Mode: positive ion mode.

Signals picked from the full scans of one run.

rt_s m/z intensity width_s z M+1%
957 649.581 4.2e1 14 - -
957 520.458 3.3e1 4 - -
957 158.969 2.1e1 4 - -
957 585.575 1.5e1 6 - -
957 185.111 1.1e1 7 - -
957 505.422 1.0e1 3 - -
957 536.474 6.2e1 5 - -
957 672.580 5.0e1 13 - -
957 526.496 4.9e1 4 - -
957 553.507 4.8e1 5 - -
957 706.639 3.4e1 3 - -
957 720.673 2.1e1 6 - -
957 729.594 1.4e1 6 - -
957 472.451 1.2e1 4 - -
958 621.551 4.8e1 11 - -
958 690.625 4.5e1 8 - -
958 560.464 3.8e1 3 - -
958 598.577 3.6e1 7 - -
958 494.441 3.1e1 6 - -
958 710.607 2.5e1 5 - -
958 541.519 2.2e1 5 - -
958 284.902 1.7e1 5 - -
958 114.019 9.1e0 8 - -
958 664.618 6.0e1 12 - -
958 510.459 3.6e1 3 - -
958 629.527 2.9e1 5 - -
958 514.492 2.4e1 14 - -
958 568.396 1.4e1 4 - -
958 928.135 1.2e1 4 - -
959 651.601 2.9e1 6 - -
959 518.436 2.6e1 5 - -
959 599.482 2.5e1 7 - -
959 519.431 1.4e1 4 - -
959 567.521 4.7e1 8 - -
959 338.327 3.9e1 3 - -
959 508.454 3.6e1 3 - -
959 704.631 3.4e1 4 - -
959 684.573 3.0e1 4 - -
959 223.984 2.8e1 6 - -
960 644.550 5.9e1 12 - -
960 614.515 3.9e1 7 - -
960 670.572 3.3e1 8 - -
960 700.603 3.2e1 7 - -
960 146.978 3.1e1 6 - -
960 532.446 3.1e1 15 - -
960 705.645 3.1e1 4 - -
960 715.137 2.2e1 10 - -
960 100.014 1.3e1 8 - -
960 149.028 1.2e1 5 - -
960 647.572 3.9e1 11 - -
960 640.552 3.1e1 3 - -
960 601.496 2.4e1 7 - -
960 685.592 2.3e1 10 - -
960 102.133 1.9e1 10 - -
960 142.994 1.3e1 5 - -
961 660.585 6.1e1 4 - -
961 638.606 5.4e1 11 - -
961 534.457 5.0e1 5 - -
961 678.634 4.6e1 7 - -
961 589.501 3.5e1 13 - -
961 700.619 3.2e1 8 - -
961 572.471 2.9e1 4 - -
961 226.945 2.5e1 6 - -
961 186.973 2.4e1 3 - -
961 103.961 1.9e1 20 - -
961 293.273 1.9e1 4 - -
961 596.569 5.5e1 5 - -
961 672.593 3.3e1 6 - -
961 537.486 2.9e1 5 - -
961 112.518 2.3e1 9 - -
961 500.483 2.0e1 6 - -
961 284.896 1.6e1 5 - -
962 583.550 3.6e1 15 - -
962 546.463 3.4e1 4 - -
962 605.539 4.5e1 6 - -
962 677.611 4.3e1 4 - -
962 642.543 4.1e1 9 - -
962 629.538 3.4e1 4 - -
962 498.472 3.3e1 8 - -
962 732.675 2.2e1 4 - -
962 129.988 1.8e1 9 - -
963 536.484 5.5e1 3 - -
963 575.487 3.6e1 5 - -
963 716.636 2.7e1 4 - -
963 657.561 2.6e1 5 - -
963 561.477 2.6e1 12 - -
963 506.440 2.5e1 10 - -
963 659.580 2.2e1 3 - -
963 484.450 2.2e1 4 - -
963 528.499 2.1e1 4 - -
963 726.636 1.6e1 2 - -
963 101.012 1.1e1 7 - -
963 568.385 9.2e0 6 - -
964 520.452 2.9e1 8 - -
964 141.980 2.8e1 4 - -
964 217.096 1.3e1 5 - -
964 565.508 5.2e1 7 - -
964 548.483 5.1e1 5 - -
964 621.563 5.0e1 8 - -
964 660.577 4.9e1 5 - -
964 537.472 3.0e1 6 - -
964 182.185 2.0e1 11 - -
965 649.591 3.9e1 2 - -
965 597.555 3.2e1 7 - -
965 696.597 3.0e1 4 - -
965 630.546 6.0e1 11 - -
965 540.508 5.5e1 12 - -
965 494.429 2.5e1 10 - -
966 591.519 4.9e1 14 - -
966 674.603 4.6e1 10 - -
966 145.957 1.9e1 4 - -
966 672.584 5.2e1 5 - -
966 658.554 4.8e1 4 - -
966 628.519 4.3e1 6 - -
966 600.501 4.1e1 6 - -
966 643.533 2.6e1 8 - -
966 525.489 2.6e1 4 - -
966 482.433 2.5e1 9 - -
966 558.452 2.4e1 4 - -
966 533.447 2.1e1 8 - -
966 744.661 1.9e1 4 - -
966 757.666 1.3e1 5 - -
966 142.998 1.2e1 5 - -
966 478.402 1.0e1 5 - -
967 524.472 5.8e1 7 - -
967 512.484 4.3e1 4 - -
967 577.509 4.1e1 6 - -
967 521.441 2.7e1 6 - -
967 555.535 2.6e1 4 - -
967 574.482 5.4e1 6 - -
967 607.554 5.0e1 5 - -
967 553.510 4.6e1 6 - -
967 441.278 3.9e1 7 - -
967 413.248 3.6e1 3 - -
967 427.272 3.4e1 5 - -
967 653.616 2.9e1 4 - -
967 728.635 2.2e1 5 - -
967 470.437 1.9e1 4 - -
967 136.025 1.5e1 5 - -
967 304.286 1.1e1 6 - -
968 619.538 5.1e1 6 - -
968 522.465 4.6e1 15 - -
968 702.618 3.7e1 6 - -
968 551.494 3.6e1 4 - -
968 730.654 2.3e1 5 - -
968 112.523 2.2e1 4 - -
968 359.212 1.0e1 4 - -
968 581.529 6.1e1 2 - -
968 560.466 3.8e1 5 - -
968 586.487 3.5e1 5 - -
968 569.548 3.2e1 5 - -
968 528.513 2.5e1 4 - -
968 483.431 1.8e1 5 - -
968 100.018 1.5e1 5 - -
969 536.485 4.9e1 4 - -
969 690.637 4.5e1 7 - -
969 617.526 4.4e1 4 - -
969 718.660 2.9e1 3 - -
969 572.480 2.7e1 6 - -
969 715.148 1.9e1 7 - -
969 421.314 9.1e0 5 - -
969 633.550 4.5e1 5 - -
969 692.629 4.4e1 17 - -
969 140.994 3.6e1 10 - -
969 556.535 3.5e1 9 - -
969 654.537 2.8e1 4 - -
969 484.443 2.0e1 4 - -
969 468.421 1.5e1 3 - -
969 142.992 1.4e1 6 - -
969 555.413 1.2e1 3 - -
969 861.367 1.0e1 6 - -
970 647.577 4.9e1 11 - -
970 534.465 4.6e1 9 - -
970 577.500 4.5e1 9 - -
970 631.538 3.9e1 3 - -
970 544.445 2.4e1 4 - -
970 737.668 1.0e1 3 - -
970 579.521 5.6e1 14 - -
970 621.399 2.5e1 7 - -
970 671.576 2.3e1 6 - -
970 719.666 2.2e1 7 - -
970 478.402 1.5e1 9 - -
970 112.520 1.4e1 8 - -
970 197.974 1.0e1 3 - -
971 562.490 6.1e1 14 - -
971 623.576 5.4e1 7 - -
971 215.116 2.5e1 4 - -
971 521.449 2.2e1 6 - -
971 103.960 2.2e1 10 - -
971 141.978 1.7e1 6 - -
971 660.592 6.1e1 9 - -
971 658.570 5.9e1 7 - -
971 588.500 5.5e1 15 - -
971 720.645 4.1e1 6 - -
971 656.555 3.7e1 6 - -
971 629.531 3.2e1 5 - -
971 265.949 2.9e1 5 - -
971 511.472 2.7e1 5 - -
971 500.483 1.9e1 4 - -
971 527.371 7.6e0 3 - -
972 581.542 5.1e1 6 - -
972 510.467 4.5e1 12 - -
972 673.579 3.7e1 16 - -
972 675.590 3.2e1 13 - -
972 729.636 1.8e1 8 - -
972 635.566 5.2e1 7 - -
972 146.985 3.5e1 10 - -
972 570.546 2.9e1 6 - -
972 698.592 2.8e1 10 - -
972 186.974 2.3e1 8 - -
972 740.625 2.2e1 6 - -
972 482.438 2.2e1 3 - -
972 571.438 2.0e1 4 - -
972 509.463 1.8e1 4 - -
973 649.594 3.6e1 3 - -
973 583.550 3.3e1 3 - -
973 524.482 5.7e1 6 - -
973 609.561 4.3e1 16 - -
973 560.469 4.1e1 5 - -
973 146.980 3.2e1 8 - -
973 587.486 3.2e1 9 - -
973 549.468 3.1e1 6 - -
973 561.473 2.7e1 4 - -
973 513.487 1.4e1 8 - -
973 149.931 1.1e1 6 - -
974 645.555 4.4e1 4 - -
974 560.477 4.1e1 4 - -
974 521.438 2.1e1 4 - -
974 536.473 6.1e1 5 - -
974 619.543 5.3e1 7 - -
974 100.014 1.4e1 7 - -
975 550.498 6.2e1 5 - -
975 676.614 5.4e1 15 - -
975 574.488 5.2e1 10 - -
975 542.520 3.0e1 9 - -
975 724.615 2.8e1 7 - -
975 612.589 2.7e1 7 - -
975 484.455 2.3e1 5 - -
975 709.655 1.4e1 4 - -
975 774.664 1.4e1 4 - -
975 662.601 6.0e1 2 - -
975 621.548 4.8e1 5 - -
975 563.492 3.8e1 11 - -
975 494.423 2.9e1 4 - -
975 527.493 2.6e1 7 - -
975 113.020 1.6e1 3 - -
976 614.512 4.3e1 16 - -
976 643.535 3.9e1 12 - -
976 718.664 3.4e1 4 - -
976 724.646 2.7e1 6 - -
976 243.884 1.6e1 3 - -
976 672.577 5.1e1 5 - -
976 508.447 3.5e1 4 - -
976 572.469 3.3e1 3 - -
976 551.499 3.2e1 4 - -
976 129.991 2.9e1 10 - -
976 927.160 1.7e1 4 - -
977 534.460 3.6e1 8 - -
977 732.667 2.3e1 3 - -
977 170.099 1.3e1 3 - -
977 692.634 4.0e1 4 - -
977 637.600 3.9e1 5 - -
977 556.531 3.7e1 5 - -
977 143.959 3.4e1 4 - -
977 684.595 3.0e1 3 - -
977 158.967 2.9e1 5 - -
977 511.464 2.1e1 4 - -
977 111.526 1.7e1 6 - -
978 638.598 5.9e1 22 - -
978 623.572 5.0e1 4 - -
978 526.493 4.3e1 7 - -
978 686.605 4.2e1 4 - -
978 670.561 3.4e1 6 - -
978 677.616 3.4e1 7 - -
978 512.472 3.3e1 4 - -
978 742.665 2.4e1 5 - -
978 523.462 2.3e1 5 - -
978 336.306 1.4e1 3 - -
978 567.316 1.3e1 4 - -
978 678.621 5.0e1 5 - -
978 537.469 3.7e1 13 - -
978 102.132 3.1e1 13 - -
978 683.584 1.9e1 3 - -
979 539.489 3.6e1 5 - -
979 575.485 3.2e1 10 - -
979 443.303 1.2e1 4 - -
979 536.475 5.5e1 4 - -
979 730.648 3.0e1 5 - -
979 482.434 2.7e1 4 - -
979 182.185 2.1e1 8 - -
980 665.615 4.2e1 4 - -
980 679.626 3.3e1 11 - -
980 697.587 2.3e1 8 - -
980 571.451 1.9e1 4 - -
980 141.000 1.7e1 6 - -
980 145.955 1.7e1 8 - -
980 170.094 1.6e1 5 - -
980 715.623 1.6e1 6 - -
980 102.073 1.2e1 5 - -
980 660.583 6.0e1 12 - -
980 666.609 5.2e1 10 - -
980 619.537 4.4e1 7 - -
980 692.646 4.1e1 4 - -
980 684.580 3.7e1 3 - -
980 577.504 3.4e1 7 - -
980 682.573 3.2e1 8 - -
980 597.581 2.9e1 6 - -
980 555.518 2.7e1 5 - -
980 226.943 2.7e1 7 - -
980 457.286 1.8e1 5 - -
980 735.600 1.4e1 4 - -
980 383.263 1.4e1 4 - -
981 605.527 5.2e1 13 - -
981 680.648 3.2e1 7 - -
981 508.447 3.0e1 8 - -
981 728.639 2.8e1 6 - -
981 701.606 2.7e1 7 - -
981 102.096 1.6e1 5 - -
981 339.326 9.3e0 7 - -
981 658.573 5.2e1 6 - -
981 581.540 5.1e1 4 - -
981 609.558 4.7e1 3 - -
981 702.620 4.4e1 7 - -
981 158.962 2.3e1 17 - -
981 721.526 2.2e1 3 - -
981 399.283 1.5e1 4 - -
982 635.579 5.4e1 4 - -
982 615.513 3.0e1 5 - -
982 111.522 1.5e1 6 - -
982 536.465 5.4e1 5 - -
982 661.592 3.7e1 4 - -
982 601.497 3.6e1 15 - -
982 534.453 3.6e1 3 - -
982 654.535 2.5e1 5 - -
982 626.134 1.6e1 6 - -
982 927.163 1.6e1 4 - -
982 776.683 1.1e1 5 - -
983 644.557 5.8e1 8 - -
983 607.543 5.4e1 5 - -
983 614.502 4.3e1 5 - -
983 441.282 3.8e1 4 - -
983 510.469 3.8e1 5 - -
983 586.487 2.9e1 7 - -
983 685.576 2.8e1 6 - -
983 184.982 2.8e1 10 - -
983 729.610 1.8e1 5 - -
983 770.698 1.8e1 5 - -
983 567.520 5.2e1 10 - -
983 563.490 3.5e1 6 - -
983 512.471 3.4e1 6 - -
983 143.959 2.7e1 10 - -
983 561.461 2.4e1 7 - -
983 466.323 1.1e1 4 - -
983 185.109 1.0e1 7 - -
984 522.459 3.9e1 7 - -
984 670.555 3.3e1 4 - -
984 597.563 3.2e1 15 - -
984 573.465 3.0e1 12 - -
984 621.556 5.8e1 20 - -
984 662.598 5.7e1 12 - -
984 579.515 4.9e1 5 - -
984 675.604 3.4e1 5 - -
984 533.444 2.4e1 11 - -
984 541.506 1.9e1 5 - -
984 760.708 1.1e1 5 - -
985 661.574 5.1e1 7 - -
985 678.614 4.9e1 5 - -
985 631.533 4.5e1 13 - -
985 603.509 4.4e1 12 - -
985 668.570 3.6e1 3 - -
985 615.502 3.3e1 5 - -
985 601.484 3.1e1 5 - -
985 521.440 2.7e1 9 - -
985 717.634 2.1e1 4 - -
985 468.416 1.8e1 6 - -
985 617.524 4.5e1 7 - -
985 577.512 3.6e1 3 - -
985 496.441 3.5e1 6 - -
985 546.452 3.1e1 4 - -
985 186.975 1.8e1 8 - -
985 185.116 1.5e1 6 - -
985 478.396 1.3e1 5 - -
985 464.383 1.3e1 3 - -
985 686.443 1.0e1 4 - -
986 612.134 5.4e1 7 1 61
986 649.567 4.5e1 5 - -
986 547.457 2.9e1 4 - -
986 506.426 2.3e1 6 - -
986 149.022 1.2e1 7 - -
986 615.085 2.6e1 4 - -
986 626.497 2.0e1 3 - -
986 725.606 1.9e1 4 - -
986 745.682 1.8e1 3 - -
986 513.475 1.4e1 6 - -
986 406.311 1.3e1 5 - -
986 486.471 1.1e1 5 - -
987 658.563 5.2e1 13 - -
987 671.560 3.5e1 7 - -
987 583.545 3.3e1 7 - -
987 624.155 3.1e1 9 - -
